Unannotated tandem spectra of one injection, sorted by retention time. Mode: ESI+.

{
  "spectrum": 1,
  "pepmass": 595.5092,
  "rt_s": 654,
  "mz": [158.964, 173.082, 183.102, 184.894, 226.949, 254.138, 459.896, 484.313, 492.570, 525.289, 526.283, 582.895, 592.881, 593.506],
  "intensity": [448, 746, 388, 828, 1000, 403, 388, 455, 448, 627, 619, 425, 410, 500]
}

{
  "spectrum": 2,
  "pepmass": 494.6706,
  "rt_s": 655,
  "mz": [102.065, 158.966, 220.099, 226.949, 284.296, 320.197, 323.167, 339.126, 357.155, 362.924, 463.271, 492.283, 492.456, 492.546],
  "intensity": [105, 206, 107, 1000, 113, 119, 101, 99, 107, 148, 128, 152, 99, 193]
}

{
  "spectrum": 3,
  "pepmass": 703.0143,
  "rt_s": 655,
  "mz": [129.982, 158.963, 226.950, 271.074, 294.870, 362.926, 363.920, 364.892, 430.912, 498.899, 566.886, 620.927, 631.853, 701.390],
  "intensity": [133, 300, 762, 112, 119, 211, 135, 119, 1000, 254, 327, 114, 114, 231]
}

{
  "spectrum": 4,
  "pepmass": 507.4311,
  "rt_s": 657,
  "mz": [165.125, 184.888, 234.894, 241.926, 252.876, 265.951, 268.292, 300.993, 304.969, 437.227, 438.240, 441.296, 442.284, 504.521],
  "intensity": [192, 235, 196, 180, 192, 204, 180, 204, 184, 459, 196, 1000, 596, 216]
}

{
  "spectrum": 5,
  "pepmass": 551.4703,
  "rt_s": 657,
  "mz": [129.984, 133.082, 156.066, 267.970, 298.303, 342.265, 346.249, 438.240, 441.292, 455.192, 481.252, 508.546, 520.070, 549.335],
  "intensity": [963, 575, 612, 675, 550, 575, 575, 625, 963, 638, 1000, 575, 588, 901]
}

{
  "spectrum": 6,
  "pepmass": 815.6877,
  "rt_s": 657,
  "mz": [85.990, 129.989, 189.094, 226.946, 271.050, 336.813, 397.330, 419.126, 455.319, 471.354, 540.880, 660.084, 760.825, 804.479],
  "intensity": [485, 437, 437, 1000, 544, 485, 476, 437, 524, 446, 476, 427, 466, 495]
}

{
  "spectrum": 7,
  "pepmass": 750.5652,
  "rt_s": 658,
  "mz": [270.985, 352.983, 362.924, 683.461, 693.346, 696.361, 709.378, 709.478, 710.378, 711.379, 712.390, 746.851, 747.532, 747.853],
  "intensity": [58, 57, 54, 55, 128, 61, 1000, 69, 589, 500, 243, 68, 55, 95]
}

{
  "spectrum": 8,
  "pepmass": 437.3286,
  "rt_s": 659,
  "mz": [184.889, 214.262, 242.280, 250.985, 252.881, 262.142, 301.007, 321.867, 336.171, 346.846, 369.987, 395.263, 413.143, 434.204],
  "intensity": [1000, 476, 398, 379, 427, 612, 485, 427, 592, 388, 388, 417, 408, 631]
}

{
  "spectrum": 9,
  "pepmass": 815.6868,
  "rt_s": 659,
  "mz": [122.051, 129.986, 158.959, 200.939, 226.949, 266.971, 270.982, 352.804, 362.948, 535.273, 539.956, 569.401, 676.767, 813.605],
  "intensity": [215, 257, 210, 262, 1000, 234, 234, 238, 257, 224, 238, 229, 220, 313]
}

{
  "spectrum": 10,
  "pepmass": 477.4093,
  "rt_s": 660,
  "mz": [109.104, 229.238, 242.292, 249.735, 311.178, 391.191, 417.267, 441.281, 441.317, 459.260, 474.277, 475.299, 475.354, 475.819],
  "intensity": [719, 703, 891, 922, 750, 766, 735, 828, 828, 1000, 922, 735, 797, 828]
}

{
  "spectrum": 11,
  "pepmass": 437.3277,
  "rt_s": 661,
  "mz": [155.066, 184.884, 214.251, 215.251, 221.138, 242.286, 252.874, 301.131, 315.168, 320.861, 363.179, 388.839, 434.297, 435.221],
  "intensity": [406, 624, 416, 575, 495, 594, 406, 396, 436, 1000, 436, 416, 525, 376]
}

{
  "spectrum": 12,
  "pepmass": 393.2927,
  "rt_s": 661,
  "mz": [158.965, 186.879, 215.049, 226.948, 245.134, 253.060, 268.977, 305.209, 307.082, 323.058, 325.061, 359.752, 391.191, 391.356],
  "intensity": [1000, 313, 306, 373, 366, 298, 418, 425, 291, 410, 336, 500, 306, 313]
}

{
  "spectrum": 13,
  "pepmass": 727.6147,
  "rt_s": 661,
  "mz": [188.081, 226.950, 243.113, 270.144, 349.176, 362.931, 391.906, 441.298, 456.833, 498.905, 555.274, 685.434, 725.404, 725.593],
  "intensity": [346, 1000, 536, 340, 392, 445, 340, 399, 412, 516, 373, 379, 392, 628]
}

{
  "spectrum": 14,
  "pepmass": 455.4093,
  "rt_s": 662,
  "mz": [171.001, 182.897, 217.106, 219.089, 226.946, 227.009, 283.263, 315.153, 315.174, 320.869, 322.898, 385.213, 387.203, 453.778],
  "intensity": [658, 620, 608, 608, 646, 544, 595, 633, 861, 646, 608, 608, 658, 1000]
}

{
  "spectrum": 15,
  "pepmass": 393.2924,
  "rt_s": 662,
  "mz": [158.962, 160.969, 189.089, 235.218, 254.868, 258.259, 280.184, 327.235, 339.753, 348.961, 390.196, 390.845, 391.286, 391.325],
  "intensity": [1000, 375, 358, 442, 333, 417, 333, 350, 417, 342, 483, 342, 475, 567]
}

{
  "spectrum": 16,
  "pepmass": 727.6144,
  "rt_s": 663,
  "mz": [215.175, 226.952, 252.874, 278.963, 297.143, 320.864, 325.284, 430.924, 657.365, 660.280, 685.433, 686.457, 724.617, 725.393],
  "intensity": [436, 547, 436, 410, 410, 1000, 444, 453, 615, 419, 752, 709, 427, 547]
}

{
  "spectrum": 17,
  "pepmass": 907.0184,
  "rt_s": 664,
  "mz": [226.950, 362.923, 430.913, 480.553, 498.894, 566.884, 634.877, 702.862, 762.470, 770.841, 771.461, 771.891, 903.553, 904.566],
  "intensity": [1000, 234, 158, 149, 145, 170, 166, 160, 102, 100, 100, 100, 346, 237]
}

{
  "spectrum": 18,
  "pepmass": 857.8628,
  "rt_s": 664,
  "mz": [226.952, 244.002, 265.960, 323.861, 349.259, 362.921, 369.346, 441.294, 442.301, 498.900, 643.477, 699.973, 854.607, 855.582],
  "intensity": [193, 95, 116, 88, 95, 144, 89, 1000, 333, 123, 91, 107, 179, 98]
}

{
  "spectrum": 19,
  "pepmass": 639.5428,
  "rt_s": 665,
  "mz": [226.950, 237.154, 329.251, 362.933, 363.917, 386.906, 393.209, 401.946, 404.275, 521.594, 526.331, 636.376, 637.538, 637.674],
  "intensity": [1000, 568, 474, 652, 579, 537, 505, 621, 505, 558, 474, 610, 769, 505]
}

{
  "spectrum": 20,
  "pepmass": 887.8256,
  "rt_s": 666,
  "mz": [226.951, 292.072, 401.934, 453.166, 455.313, 456.314, 481.060, 521.294, 554.877, 562.515, 611.932, 641.342, 770.607, 817.635],
  "intensity": [142, 103, 120, 122, 1000, 310, 95, 97, 97, 93, 110, 89, 91, 93]
}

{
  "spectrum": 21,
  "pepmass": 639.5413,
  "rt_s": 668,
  "mz": [209.045, 232.050, 250.883, 283.269, 284.277, 300.902, 362.927, 368.766, 421.291, 429.280, 430.939, 569.316, 607.900, 637.548],
  "intensity": [436, 426, 436, 445, 485, 555, 574, 426, 426, 416, 475, 911, 455, 1000]
}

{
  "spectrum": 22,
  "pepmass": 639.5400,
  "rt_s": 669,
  "mz": [129.980, 197.967, 226.951, 283.265, 311.298, 349.276, 367.346, 404.897, 553.308, 569.304, 569.334, 570.312, 637.355, 637.458],
  "intensity": [679, 914, 951, 581, 729, 593, 593, 605, 655, 1000, 741, 679, 729, 655]
}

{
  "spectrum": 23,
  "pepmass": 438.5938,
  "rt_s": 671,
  "mz": [125.105, 184.898, 214.252, 215.057, 265.970, 268.298, 270.319, 280.689, 301.375, 321.126, 340.184, 401.294, 435.292, 437.033],
  "intensity": [810, 983, 776, 828, 689, 707, 724, 759, 914, 914, 1000, 707, 810, 828]
}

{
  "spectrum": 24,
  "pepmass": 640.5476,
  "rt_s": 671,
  "mz": [158.963, 167.111, 185.044, 190.118, 213.095, 226.951, 311.290, 311.325, 371.163, 486.283, 570.327, 590.368, 617.391, 619.593],
  "intensity": [512, 591, 523, 580, 659, 1000, 625, 557, 659, 614, 557, 568, 489, 580]
}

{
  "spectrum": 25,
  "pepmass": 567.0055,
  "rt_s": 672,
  "mz": [158.962, 159.972, 226.951, 227.964, 265.961, 294.942, 362.926, 364.903, 399.188, 430.909, 498.898, 529.808, 565.329, 565.363],
  "intensity": [131, 156, 898, 129, 151, 267, 1000, 134, 129, 765, 292, 146, 233, 215]
}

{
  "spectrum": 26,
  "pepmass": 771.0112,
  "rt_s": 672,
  "mz": [108.945, 158.964, 226.950, 292.972, 305.256, 352.904, 362.925, 430.912, 498.902, 566.885, 634.869, 702.859, 707.485, 767.657],
  "intensity": [111, 179, 1000, 113, 106, 130, 285, 427, 239, 215, 305, 190, 108, 113]
}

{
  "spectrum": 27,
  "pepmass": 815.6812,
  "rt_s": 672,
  "mz": [135.091, 226.949, 232.982, 265.960, 279.238, 348.878, 362.932, 430.908, 455.315, 459.195, 490.809, 550.619, 652.581, 808.601],
  "intensity": [276, 1000, 287, 420, 253, 264, 368, 322, 368, 270, 339, 287, 414, 259]
}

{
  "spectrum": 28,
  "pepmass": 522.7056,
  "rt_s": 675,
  "mz": [177.113, 250.252, 252.875, 270.322, 320.859, 337.850, 441.296, 455.312, 456.319, 480.516, 481.511, 508.473, 519.365, 520.576],
  "intensity": [295, 335, 348, 393, 598, 281, 317, 482, 357, 1000, 446, 344, 281, 839]
}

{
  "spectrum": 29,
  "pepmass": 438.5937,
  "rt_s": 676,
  "mz": [155.100, 158.954, 173.112, 186.213, 186.889, 214.255, 226.952, 242.285, 315.150, 347.794, 377.124, 406.214, 436.239, 436.526],
  "intensity": [575, 638, 550, 575, 550, 1000, 663, 888, 563, 613, 575, 763, 775, 625]
}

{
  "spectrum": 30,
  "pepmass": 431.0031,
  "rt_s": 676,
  "mz": [133.087, 158.964, 184.880, 226.952, 252.882, 294.179, 302.181, 327.199, 362.928, 428.235, 428.715, 429.211, 429.267, 429.316],
  "intensity": [120, 669, 102, 1000, 109, 107, 100, 102, 159, 109, 118, 150, 109, 375]
}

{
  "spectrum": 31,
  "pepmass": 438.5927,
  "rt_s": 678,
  "mz": [165.012, 165.155, 214.249, 230.287, 233.083, 234.964, 240.273, 242.294, 255.999, 371.193, 406.209, 413.439, 435.287, 436.331],
  "intensity": [728, 643, 1000, 643, 771, 786, 742, 671, 857, 671, 828, 657, 914, 671]
}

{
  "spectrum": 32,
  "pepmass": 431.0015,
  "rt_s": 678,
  "mz": [90.979, 149.027, 158.961, 177.111, 226.950, 252.880, 294.940, 309.268, 362.933, 415.256, 428.222, 429.169, 429.255, 429.315],
  "intensity": [74, 121, 194, 78, 1000, 81, 167, 78, 104, 130, 80, 105, 98, 126]
}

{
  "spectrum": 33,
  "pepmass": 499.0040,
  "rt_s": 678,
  "mz": [158.963, 226.951, 227.953, 294.941, 295.929, 338.305, 362.923, 453.479, 455.314, 458.940, 495.571, 496.570, 497.242, 497.300],
  "intensity": [196, 1000, 108, 153, 75, 76, 302, 80, 167, 94, 141, 162, 97, 89]
}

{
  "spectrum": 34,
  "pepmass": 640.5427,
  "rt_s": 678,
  "mz": [180.065, 185.090, 283.261, 284.832, 285.275, 315.302, 351.046, 401.931, 476.836, 570.352, 604.408, 608.879, 620.209, 638.384],
  "intensity": [714, 629, 1000, 686, 643, 857, 657, 786, 629, 629, 671, 743, 786, 700]
}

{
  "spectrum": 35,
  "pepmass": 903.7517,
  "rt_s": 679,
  "mz": [123.116, 149.052, 226.953, 265.964, 282.955, 362.923, 430.921, 498.904, 566.882, 634.879, 702.860, 742.792, 770.863, 900.728],
  "intensity": [154, 119, 1000, 233, 110, 315, 244, 200, 119, 156, 173, 117, 160, 110]
}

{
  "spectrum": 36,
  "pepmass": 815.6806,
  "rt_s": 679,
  "mz": [158.957, 226.949, 362.923, 404.916, 430.906, 442.299, 454.403, 474.956, 536.582, 601.507, 665.465, 690.906, 693.885, 747.838],
  "intensity": [303, 1000, 455, 199, 264, 190, 195, 195, 247, 225, 203, 251, 195, 195]
}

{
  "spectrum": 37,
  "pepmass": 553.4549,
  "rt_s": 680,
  "mz": [111.046, 125.022, 200.107, 333.150, 385.160, 437.970, 441.221, 497.278, 498.287, 550.613, 550.704, 551.354, 551.627, 551.838],
  "intensity": [39, 43, 40, 40, 41, 39, 112, 1000, 312, 42, 44, 549, 91, 68]
}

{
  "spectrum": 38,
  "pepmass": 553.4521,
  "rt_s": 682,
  "mz": [226.959, 256.270, 265.966, 276.158, 474.470, 492.532, 497.277, 498.277, 499.282, 550.563, 550.624, 551.351, 551.620, 551.826],
  "intensity": [106, 97, 193, 97, 93, 105, 1000, 274, 163, 208, 205, 980, 115, 96]
}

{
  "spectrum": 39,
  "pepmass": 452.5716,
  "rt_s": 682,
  "mz": [175.015, 188.100, 200.203, 228.233, 229.229, 246.110, 256.261, 357.176, 366.132, 385.174, 393.200, 394.216, 419.250, 450.296],
  "intensity": [366, 390, 390, 1000, 536, 382, 358, 333, 472, 341, 431, 325, 431, 350]
}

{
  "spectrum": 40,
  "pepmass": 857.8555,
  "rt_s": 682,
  "mz": [158.961, 226.950, 294.936, 362.928, 430.913, 437.289, 438.508, 439.513, 477.323, 559.420, 853.674, 854.560, 854.633, 855.618],
  "intensity": [294, 1000, 450, 389, 333, 306, 417, 383, 361, 333, 322, 339, 883, 733]
}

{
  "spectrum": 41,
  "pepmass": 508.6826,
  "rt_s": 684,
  "mz": [142.939, 162.936, 226.952, 268.169, 305.022, 310.303, 381.171, 420.147, 425.228, 438.239, 441.308, 442.290, 469.328, 471.370],
  "intensity": [392, 384, 488, 368, 384, 384, 368, 368, 368, 768, 760, 368, 1000, 384]
}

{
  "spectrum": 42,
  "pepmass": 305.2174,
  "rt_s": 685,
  "mz": [51.015, 230.185, 237.028, 251.152, 274.874, 285.182, 303.106, 303.144, 303.196, 305.217],
  "intensity": [242, 376, 261, 249, 274, 236, 1000, 745, 293, 306]
}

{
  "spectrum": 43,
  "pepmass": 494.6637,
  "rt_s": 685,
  "mz": [158.961, 204.909, 226.950, 243.290, 294.940, 312.117, 362.925, 437.234, 438.233, 452.476, 453.487, 455.312, 492.285, 492.551],
  "intensity": [189, 176, 1000, 192, 251, 215, 283, 163, 160, 576, 166, 163, 231, 231]
}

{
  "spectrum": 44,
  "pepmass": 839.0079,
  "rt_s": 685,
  "mz": [158.961, 226.950, 231.070, 265.956, 294.941, 362.930, 430.906, 498.898, 566.885, 634.868, 636.414, 702.867, 702.944, 771.490],
  "intensity": [114, 1000, 109, 176, 183, 136, 134, 109, 433, 190, 111, 165, 118, 120]
}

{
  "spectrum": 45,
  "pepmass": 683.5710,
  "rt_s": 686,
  "mz": [133.984, 158.960, 226.951, 227.026, 232.091, 240.900, 298.214, 312.285, 337.918, 362.930, 447.903, 471.265, 613.346, 681.409],
  "intensity": [684, 484, 948, 516, 516, 484, 526, 516, 495, 1000, 537, 505, 674, 526]
}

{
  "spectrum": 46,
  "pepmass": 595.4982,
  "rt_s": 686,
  "mz": [184.885, 189.995, 226.951, 288.167, 296.337, 320.870, 362.923, 388.854, 427.306, 535.602, 538.645, 551.602, 592.369, 593.585],
  "intensity": [664, 467, 1000, 475, 393, 434, 656, 533, 410, 402, 385, 443, 426, 402]
}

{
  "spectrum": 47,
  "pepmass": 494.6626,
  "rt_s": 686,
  "mz": [133.089, 158.964, 226.949, 289.915, 315.157, 320.859, 413.317, 425.067, 452.475, 455.308, 456.327, 477.910, 492.555, 492.838],
  "intensity": [342, 697, 1000, 342, 297, 329, 303, 316, 626, 852, 548, 329, 426, 368]
}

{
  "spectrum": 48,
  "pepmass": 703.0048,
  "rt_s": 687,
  "mz": [150.132, 158.964, 197.976, 200.961, 226.950, 362.927, 430.912, 431.986, 498.900, 500.912, 551.330, 566.893, 569.460, 701.389],
  "intensity": [122, 196, 136, 131, 906, 599, 1000, 131, 212, 134, 145, 281, 122, 244]
}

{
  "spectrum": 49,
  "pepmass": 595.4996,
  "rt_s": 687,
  "mz": [147.090, 158.962, 226.950, 252.878, 255.293, 312.334, 315.133, 320.952, 362.942, 430.930, 464.505, 525.283, 526.291, 593.371],
  "intensity": [296, 378, 1000, 367, 281, 342, 311, 291, 270, 275, 388, 643, 633, 332]
}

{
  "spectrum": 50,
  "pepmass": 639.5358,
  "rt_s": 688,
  "mz": [158.959, 175.961, 187.110, 226.953, 265.980, 283.264, 342.173, 362.917, 401.936, 569.301, 636.412, 637.369, 637.411, 639.531],
  "intensity": [611, 469, 513, 1000, 487, 806, 443, 770, 549, 832, 593, 735, 664, 469]
}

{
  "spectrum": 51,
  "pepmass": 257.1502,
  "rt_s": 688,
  "mz": [146.095, 186.226, 189.044, 189.091, 190.893, 213.020, 239.155, 255.125],
  "intensity": [809, 857, 635, 619, 667, 1000, 731, 778]
}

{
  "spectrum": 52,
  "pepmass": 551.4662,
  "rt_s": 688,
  "mz": [156.068, 158.967, 181.167, 183.103, 226.945, 243.936, 268.295, 271.154, 362.928, 413.273, 481.255, 497.289, 510.352, 520.603],
  "intensity": [436, 487, 615, 410, 718, 428, 615, 402, 556, 402, 1000, 667, 470, 402]
}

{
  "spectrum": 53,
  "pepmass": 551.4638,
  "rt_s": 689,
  "mz": [135.087, 226.946, 262.097, 481.264, 482.269, 483.256, 503.302, 506.284, 514.826, 519.242, 523.449, 548.570, 548.866, 549.480],
  "intensity": [306, 528, 333, 938, 382, 354, 361, 354, 326, 319, 382, 1000, 347, 743]
}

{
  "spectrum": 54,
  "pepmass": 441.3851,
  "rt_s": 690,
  "mz": [183.101, 214.247, 242.286, 269.134, 295.173, 307.137, 375.257, 376.136, 399.245, 438.235, 438.262, 438.500, 439.505, 439.767],
  "intensity": [58, 84, 53, 58, 69, 63, 54, 55, 62, 109, 78, 1000, 958, 62]
}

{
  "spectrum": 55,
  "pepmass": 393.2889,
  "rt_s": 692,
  "mz": [158.963, 226.940, 233.015, 257.072, 265.966, 325.240, 363.190, 390.164, 391.169, 391.184, 391.194],
  "intensity": [1000, 613, 438, 363, 462, 513, 513, 438, 675, 488, 500]
}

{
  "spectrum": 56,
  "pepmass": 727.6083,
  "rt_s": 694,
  "mz": [133.093, 252.879, 320.859, 321.860, 412.156, 456.852, 539.303, 590.536, 592.811, 643.427, 660.802, 685.430, 686.438, 725.598],
  "intensity": [262, 267, 324, 218, 209, 329, 267, 253, 307, 213, 218, 1000, 280, 240]
}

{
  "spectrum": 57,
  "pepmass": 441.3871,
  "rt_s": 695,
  "mz": [155.107, 257.140, 316.178, 353.117, 387.186, 397.480, 399.212, 399.242, 406.717, 432.717, 433.165, 438.502, 439.231, 439.507],
  "intensity": [74, 69, 79, 76, 76, 65, 69, 107, 69, 66, 66, 1000, 159, 400]
}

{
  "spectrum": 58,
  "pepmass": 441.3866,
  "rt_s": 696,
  "mz": [155.147, 170.088, 271.017, 271.899, 317.078, 320.877, 329.171, 371.162, 372.172, 437.233, 438.245, 438.503, 439.344, 439.505],
  "intensity": [37, 38, 37, 36, 35, 44, 44, 38, 46, 127, 110, 1000, 53, 617]
}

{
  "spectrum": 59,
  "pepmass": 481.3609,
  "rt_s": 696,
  "mz": [158.973, 228.266, 230.248, 256.274, 256.304, 258.284, 263.164, 289.218, 441.301, 443.317, 458.220, 465.404, 479.259, 479.369],
  "intensity": [206, 163, 191, 226, 234, 191, 171, 171, 1000, 171, 160, 160, 167, 163]
}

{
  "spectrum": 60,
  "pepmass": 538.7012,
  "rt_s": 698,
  "mz": [123.096, 142.937, 158.964, 200.948, 226.951, 265.962, 282.313, 336.928, 520.589, 522.574, 535.329, 536.316, 536.570, 536.613],
  "intensity": [241, 249, 321, 224, 321, 333, 308, 283, 257, 228, 257, 262, 654, 1000]
}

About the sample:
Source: Cyanobacteria
Instrument: maXis
Preparation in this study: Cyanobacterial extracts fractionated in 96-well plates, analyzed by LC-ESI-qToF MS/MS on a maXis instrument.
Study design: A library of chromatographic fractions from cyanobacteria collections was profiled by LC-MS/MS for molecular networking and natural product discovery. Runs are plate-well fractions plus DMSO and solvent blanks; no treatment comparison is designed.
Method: LC-ESI-qToF MS/MS, maXis
Data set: Cyanobacteria
